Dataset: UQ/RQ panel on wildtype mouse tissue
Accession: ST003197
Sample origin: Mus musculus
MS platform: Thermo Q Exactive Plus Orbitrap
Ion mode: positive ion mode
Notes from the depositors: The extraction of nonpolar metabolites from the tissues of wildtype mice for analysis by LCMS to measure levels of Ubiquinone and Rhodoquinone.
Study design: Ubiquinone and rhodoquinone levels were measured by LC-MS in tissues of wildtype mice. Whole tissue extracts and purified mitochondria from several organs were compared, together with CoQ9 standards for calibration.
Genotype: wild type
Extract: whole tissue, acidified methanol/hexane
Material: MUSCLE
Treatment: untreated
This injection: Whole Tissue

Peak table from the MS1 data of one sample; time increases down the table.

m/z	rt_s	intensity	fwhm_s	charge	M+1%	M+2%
963.731	305	4.7e4	18	-	-	-
903.642	305	4.0e4	5	-	-	-
836.572	305	4.0e4	8	-	-	-
662.445	305	3.0e4	10	-	-	-
965.728	305	2.9e4	7	-	-	-
845.632	305	2.9e4	31	-	-	-
750.512	305	2.8e4	12	-	-	-
751.494	305	2.7e4	5	-	-	-
617.500	305	2.7e4	31	-	-	-
977.711	305	2.6e4	10	-	-	-
624.599	305	2.1e4	5	-	-	-
642.503	305	2.1e4	36	-	-	-
974.719	305	2.0e4	12	-	-	-
755.561	306	4.4e4	6	-	-	-
836.745	306	3.5e4	17	-	-	-
756.551	306	3.0e4	6	-	-	-
960.727	306	2.7e4	7	-	-	-
877.585	306	2.1e4	3	-	-	-
729.536	306	4.2e4	6	-	-	-
606.626	306	3.2e4	19	-	-	-
631.480	306	2.5e4	4	-	-	-
838.616	306	2.5e4	4	-	-	-
739.590	306	2.3e4	6	-	-	-
863.766	306	2.2e4	5	-	-	-
606.617	307	3.2e4	7	1	35	-
713.560	307	2.7e4	4	-	-	-
797.544	307	2.4e4	4	-	-	-
843.718	307	3.9e4	6	-	-	-
827.574	308	2.7e4	4	-	-	-
987.684	308	2.7e4	4	-	-	-
614.482	308	2.4e4	20	-	-	-
879.750	309	4.5e4	9	1	63	-
836.735	309	4.3e4	14	-	-	-
835.726	309	2.1e4	9	-	-	-
687.539	309	2.0e4	7	-	-	-
703.531	310	4.3e4	9	1	69	-
854.752	310	3.9e4	4	-	-	-
992.767	310	3.9e4	4	-	-	-
970.744	310	2.9e4	7	-	-	-
705.512	310	2.8e4	9	-	-	-
966.767	310	2.6e4	6	-	-	-
646.457	310	2.3e4	16	-	-	-
889.764	311	4.7e4	4	-	-	-
833.438	311	4.1e4	26	1	66	-
827.706	311	3.2e4	9	-	-	-
821.595	311	2.7e4	12	-	-	-
972.739	311	2.4e4	30	-	-	-
877.613	311	2.3e4	16	-	-	-
861.734	311	2.8e4	7	-	-	-
749.524	311	2.4e4	8	-	-	-
744.581	311	2.1e4	10	-	-	-
676.498	311	2.0e4	4	-	-	-
840.696	312	5.4e4	44	-	-	-
872.752	312	5.3e4	27	-	-	-
955.728	312	4.9e4	14	-	-	-
834.732	312	4.7e4	10	-	-	-
961.718	312	4.4e4	62	-	-	-
825.663	312	4.3e4	6	-	-	-
770.623	312	4.3e4	58	1	49	-
930.720	312	4.3e4	9	-	-	-
753.500	312	4.3e4	17	-	-	-
657.504	312	4.0e4	7	-	-	-
970.754	312	3.8e4	10	-	-	-
759.587	312	3.8e4	8	-	-	-
602.604	312	3.3e4	25	-	-	-
831.641	312	2.9e4	12	1	78	-
977.703	312	2.9e4	7	1	62	-
630.491	312	2.5e4	20	-	-	-
716.557	312	2.4e4	7	-	-	-
852.738	312	2.2e4	8	-	-	-
609.351	312	2.2e4	4	-	-	-
743.549	312	2.2e4	9	-	-	-
814.655	312	4.8e4	21	-	-	-
751.506	312	3.5e4	15	-	-	-
906.790	312	3.0e4	4	-	-	-
850.738	312	2.5e4	4	-	-	-
810.543	312	2.3e4	4	-	-	-
746.547	312	2.2e4	11	-	-	-
745.514	312	2.2e4	7	-	-	-
702.531	312	2.1e4	137	-	-	-
679.462	314	5.2e4	52	-	-	-
876.782	314	2.9e4	12	-	-	-
674.501	314	2.8e4	25	-	-	-
862.499	314	2.5e4	18	-	-	-
851.596	314	2.4e4	5	-	-	-
878.763	314	2.3e4	7	-	-	-
816.655	314	2.2e4	18	-	-	-
715.445	314	2.2e4	10	-	-	-
772.635	314	2.0e4	7	-	-	-
965.680	314	4.6e4	7	1	55	-
964.674	314	4.5e4	4	-	-	-
954.724	314	4.5e4	8	-	-	-
635.416	314	4.4e4	14	-	-	-
788.619	314	3.9e4	17	-	-	-
971.758	314	2.9e4	6	-	-	-
672.517	314	2.8e4	54	-	-	-
795.517	314	2.4e4	10	-	-	-
694.466	314	2.2e4	15	-	-	-
993.666	314	2.1e4	6	-	-	-
644.608	315	3.0e4	17	1	34	-
944.735	316	5.1e4	9	-	-	-
671.468	316	4.6e4	23	-	-	-
743.435	316	3.7e4	9	1	42	-
639.663	316	3.3e4	15	-	-	-
827.586	316	3.2e4	9	-	-	-
705.510	316	3.1e4	17	-	-	-
810.562	316	2.4e4	9	-	-	-
710.481	316	2.0e4	5	-	-	-
969.755	317	3.6e4	6	-	-	-
873.750	317	2.6e4	17	-	-	-
750.515	317	2.6e4	3	-	-	-
660.501	317	2.5e4	30	-	-	-
929.689	317	5.7e4	7	-	-	-
967.665	317	4.8e4	15	-	-	-
838.772	317	4.7e4	5	-	-	-
675.498	317	4.6e4	25	-	-	-
757.578	317	4.0e4	5	-	-	-
734.569	317	3.4e4	58	-	-	-
691.487	317	3.3e4	19	-	-	-
880.598	317	3.2e4	4	-	-	-
829.601	317	3.2e4	3	-	-	-
975.724	317	3.0e4	3	-	-	-
825.571	317	2.9e4	20	-	-	-
847.618	317	2.8e4	14	-	-	-
688.518	317	2.7e4	4	-	-	-
704.511	317	2.7e4	8	-	-	-
666.463	317	2.6e4	5	-	-	-
765.515	317	2.4e4	39	-	-	-
846.624	317	2.4e4	7	-	-	-
804.600	317	2.0e4	12	-	-	-
838.747	318	4.7e4	8	-	-	-
836.574	318	4.2e4	90	-	-	-
903.667	318	4.2e4	19	-	-	-
946.729	318	4.0e4	15	-	-	-
796.539	318	3.9e4	25	1	81	-
902.683	318	3.9e4	10	-	-	-
802.613	318	3.9e4	49	-	-	-
601.610	318	3.8e4	102	-	-	-
874.795	318	3.3e4	7	-	-	-
703.414	318	3.2e4	9	-	-	-
748.536	318	3.1e4	23	-	-	-
672.532	318	2.7e4	6	-	-	-
639.416	318	2.7e4	31	1	51	-
958.711	318	2.6e4	20	-	-	-
688.400	318	2.4e4	28	-	-	-
960.713	318	2.3e4	4	-	-	-
848.781	318	2.2e4	5	-	-	-
963.705	319	5.6e4	6	-	-	-
906.657	319	5.5e4	10	-	-	-
799.571	319	4.7e4	7	-	-	-
952.698	319	4.5e4	11	-	-	-
837.574	319	4.1e4	16	-	-	-
605.620	319	4.0e4	41	-	-	-
783.590	319	3.8e4	8	-	-	-
766.523	319	3.6e4	99	-	-	-
659.532	319	3.2e4	4	-	-	-
849.586	319	2.9e4	9	-	-	-
733.554	319	2.9e4	16	-	-	-
637.395	319	2.8e4	26	-	-	-
691.495	319	2.8e4	7	-	-	-
716.560	319	2.7e4	56	-	-	-
879.739	319	2.4e4	5	1	80	-
823.572	319	2.2e4	33	-	-	-
983.697	319	2.1e4	3	-	-	-
811.594	319	3.2e4	4	-	-	-
758.596	319	2.8e4	9	-	-	-
723.487	319	2.4e4	6	-	-	-
750.508	320	2.2e4	7	-	-	-
855.748	320	3.9e4	10	1	76	-
796.671	320	2.6e4	6	-	-	-
729.527	320	2.5e4	46	-	-	-
710.497	320	2.3e4	18	-	-	-
761.587	322	3.2e4	33	-	-	-
815.641	322	2.9e4	4	-	-	-
831.642	322	2.0e4	6	-	-	-
827.599	323	3.5e4	7	-	-	-
861.633	323	3.4e4	10	-	-	-
855.614	323	3.9e4	9	-	-	-
853.586	323	2.2e4	6	-	-	-
960.710	323	2.1e4	6	-	-	-
853.601	324	3.5e4	21	-	-	-
872.760	324	3.4e4	4	-	-	-
975.733	324	3.0e4	12	-	-	-
727.408	324	2.4e4	6	-	-	-
974.737	324	2.1e4	15	-	-	-
968.782	325	5.5e4	2	-	-	-
836.744	325	4.0e4	9	-	-	-
600.469	325	3.1e4	28	-	-	-
970.769	325	3.0e4	8	-	-	-
813.616	325	4.3e4	25	-	-	-
769.610	325	2.3e4	12	-	-	-
727.468	325	2.2e4	8	-	-	-
837.736	325	2.2e4	5	-	-	-
755.567	325	2.1e4	6	-	-	-
875.642	325	2.0e4	9	-	-	-
863.607	326	5.3e4	7	-	-	-
737.556	326	5.0e4	7	-	-	-
902.699	326	4.4e4	6	-	-	-
973.738	326	3.8e4	9	-	-	-
903.648	326	3.2e4	6	-	-	-
